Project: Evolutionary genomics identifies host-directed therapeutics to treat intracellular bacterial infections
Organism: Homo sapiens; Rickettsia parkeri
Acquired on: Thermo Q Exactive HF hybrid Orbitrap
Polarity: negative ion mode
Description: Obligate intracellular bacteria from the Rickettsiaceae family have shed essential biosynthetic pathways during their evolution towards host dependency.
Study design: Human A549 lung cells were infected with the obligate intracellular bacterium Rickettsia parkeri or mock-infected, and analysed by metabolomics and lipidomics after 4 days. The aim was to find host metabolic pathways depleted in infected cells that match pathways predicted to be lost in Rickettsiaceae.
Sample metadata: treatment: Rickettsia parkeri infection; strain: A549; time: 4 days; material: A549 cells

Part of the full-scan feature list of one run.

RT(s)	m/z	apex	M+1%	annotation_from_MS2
23	255.822	2.4e6	-
23	257.819	2.3e6	-
23	273.827	2.4e6	-
23	275.824	2.2e6	-
25	298.943	7.3e7	4
25	435.957	2.6e6	-
25	325.184	2.0e6	19
26	373.010	4.3e7	9
26	305.023	3.0e7	10
26	391.288	2.4e7	27
26	291.007	2.3e7	8
26	358.995	2.0e7	9
26	440.998	1.8e7	10
26	377.272	8.6e6	-
26	276.991	8.5e6	-
26	223.019	7.1e6	-
26	508.985	6.8e6	13
26	426.982	5.9e6	-
26	687.008	5.0e6	-
26	344.979	4.9e6	-
26	590.989	4.4e6	-
26	672.992	3.9e6	-
26	576.973	2.1e6	-
26	333.155	2.1e6	-
26	524.004	1.9e6	-
28	242.176	3.0e6	15	C13H24NO3-
32	293.176	5.7e6	18
37	339.265	1.7e7	21
37	402.261	2.5e6	24
41	277.181	8.0e6	18
42	265.148	1.5e7	13
42	297.153	2.8e6	18	C16H25O3S-
50	311.169	7.4e6	19	C17H27O3S-
60	325.184	7.5e6	19
60	293.179	5.2e6	16
63	621.305	2.5e6	35	LPI 20:3, C29H51O12P [M-H]-
64	271.228	6.5e6	17	C16H31O3-
67	552.331	2.5e6	41
67	538.315	2.2e6	24
68	578.316	2.3e6	51
68	569.315	6.2e6	44
69	485.282	2.6e8	33
69	547.283	3.3e6	49
69	971.574	2.0e6	55
69	570.261	2.1e6	39
69	567.286	2.1e6	-
71	524.278	2.1e6	26	LPE 22:6, C27H44NO7P [M-H]-
73	297.243	1.9e6	-
74	339.200	4.1e6	19
74	500.279	7.5e6	29
82	552.274	4.3e6	31
85	528.273	1.9e7	30
89	554.347	4.1e6	31
89	540.331	3.4e6	28	C25H51NO9P-
90	473.283	5.1e6	29
98	554.346	1.3e7	30
98	540.331	1.0e7	29
99	580.362	8.9e6	29
99	502.294	3.7e6	24	LPE 20:3, C25H46NO7P [M-H]-
99	299.259	2.2e6	21	C18H35O3-
99	599.321	1.3e7	31
99	566.347	7.7e6	27	LPC 18:1, C26H52NO7P [M+HCOO]-
99	452.278	6.4e6	23	LPE 16:0, C21H44NO7P [M-H]-
100	524.299	3.2e6	28	C24H47NO9P-
102	478.294	4.8e6	29
102	301.217	2.5e6	22
106	390.268	2.3e6	22
107	587.406	6.2e6	34
107	573.391	5.1e6	28
109	580.362	2.7e6	32
109	566.347	2.3e6	29	LPC 18:1, C26H52NO7P [M+HCOO]-
110	485.338	4.3e6	23
110	478.294	5.5e6	28
111	227.201	3.3e7	16
112	538.352	2.8e6	28
112	524.336	2.1e6	30
113	530.289	6.6e6	30
115	277.217	5.7e6	20
115	526.352	5.1e6	25
116	436.283	3.9e7	24
116	540.367	5.7e6	30
118	506.289	7.6e6	26	C24H45NO8P-
119	327.233	2.9e7	24	C22H31O2-
119	438.299	3.1e6	30
124	253.217	2.0e7	17
126	462.299	4.5e6	26
132	303.233	3.9e7	22
143	280.236	2.1e6	-
146	329.249	2.4e6	26
150	582.378	7.5e6	34	LPC 18:0, C26H54NO7P [M+CH3COO]-
150	568.362	5.7e6	30	LPC 18:0, C26H54NO7P [M+HCOO]-
151	279.233	1.9e7	19
151	329.248	7.8e6	25	C22H34O2 [M-H]-
153	480.310	2.3e7	28
163	305.249	7.8e6	23
168	355.264	4.4e6	26
168	389.291	3.9e6	27
168	566.383	2.2e6	29
169	337.236	2.5e6	16
170	255.233	1.6e8	18
